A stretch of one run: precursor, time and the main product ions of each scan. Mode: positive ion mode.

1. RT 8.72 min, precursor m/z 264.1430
small peaks, up to 10%:
236.143 / 235.105
mid-size peaks, 10 to 30%:
250.162 / 235.151 / 222.130 / 222.118 / 208.114 / 207.099 / 192.105 / 177.160 / 130.076
big peaks, over 30%:
235.135 / 221.123 / 221.115

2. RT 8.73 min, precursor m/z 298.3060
mid-size peaks, 10 to 30%:
257.197 / 257.185 / 238.094 / 200.114 / 187.215 / 185.045 / 159.196 / 157.101 / 136.078 / 93.072
big peaks, over 30%:
186.238 / 186.229 / 186.220 / 158.192

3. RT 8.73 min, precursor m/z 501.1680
small peaks, up to 10%:
445.223 / 442.241 / 442.175 / 378.156 / 378.138 / 375.132 / 361.180 / 345.192 / 248.102 / 215.081
mid-size peaks, 10 to 30%:
473.196 / 346.190 / 136.086
big peaks, over 30%:
135.082

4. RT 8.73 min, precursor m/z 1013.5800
big peaks, over 30%:
979.161 / 968.436 / 942.409 / 931.973 / 924.006 / 848.817 / 774.881 / 771.332 / 713.907 / 705.719 / 635.276 / 530.996 / 511.238 / 496.276

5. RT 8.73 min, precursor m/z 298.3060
mid-size peaks, 10 to 30%:
298.309 / 281.153 / 280.206 / 253.206 / 199.893 / 179.062 / 155.091
big peaks, over 30%:
254.195 / 226.156 / 186.226 / 186.217 / 158.190 / 142.981 / 69.074

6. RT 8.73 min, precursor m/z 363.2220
big peaks, over 30%:
346.285 / 345.251 / 281.144 / 262.144 / 239.078 / 231.141 / 219.112 / 182.081 / 159.082 / 155.008 / 135.083 / 100.119 / 74.935 / 67.057

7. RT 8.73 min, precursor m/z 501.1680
small peaks, up to 10%:
473.202 / 442.177 / 441.163 / 375.120 / 370.207 / 361.174 / 345.194 / 304.147 / 229.063 / 211.107 / 136.086 / 107.047
mid-size peaks, 10 to 30%:
107.051
big peaks, over 30%:
135.080

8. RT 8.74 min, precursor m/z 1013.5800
small peaks, up to 10%:
1004.840 / 989.911 / 949.661 / 939.662 / 932.972 / 884.831 / 675.991 / 673.326 / 530.781 / 487.206 / 413.117 / 168.143 / 130.066
big peaks, over 30%:
1013.569

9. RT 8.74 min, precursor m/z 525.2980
big peaks, over 30%:
507.108 / 485.254 / 479.311 / 465.274 / 454.303 / 443.948 / 409.239 / 392.092 / 289.133 / 288.139 / 243.137 / 235.126 / 101.055 / 98.924

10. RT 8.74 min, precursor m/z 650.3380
big peaks, over 30%:
610.157 / 609.352 / 605.334 / 601.661 / 534.040 / 441.201 / 430.059 / 367.178 / 363.192 / 346.106 / 295.193 / 257.181 / 160.079 / 105.075

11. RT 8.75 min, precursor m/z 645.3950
big peaks, over 30%:
635.994 / 605.308 / 583.751 / 541.254 / 497.350 / 452.212 / 401.179 / 343.138 / 305.167 / 303.146 / 298.192 / 181.106 / 87.047 / 85.058

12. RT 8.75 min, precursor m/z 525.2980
big peaks, over 30%:
490.288 / 474.234 / 466.449 / 409.250 / 393.094 / 329.160 / 288.136 / 254.125 / 242.955 / 200.097 / 179.113 / 145.139 / 121.066 / 87.048

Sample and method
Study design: Root exudates of about 19 cover crop species were profiled by untapped LC-MS/MS in data-dependent acquisition mode. Each species has about three replicates, alongside pooled QC and blank samples. The design supports comparing exudate profiles between species.
Preparation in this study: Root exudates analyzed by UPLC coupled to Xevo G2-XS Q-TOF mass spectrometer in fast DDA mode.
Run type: pooled QC
Data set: CoverCrop RootExudates LCMS/MS DDA
MassIVE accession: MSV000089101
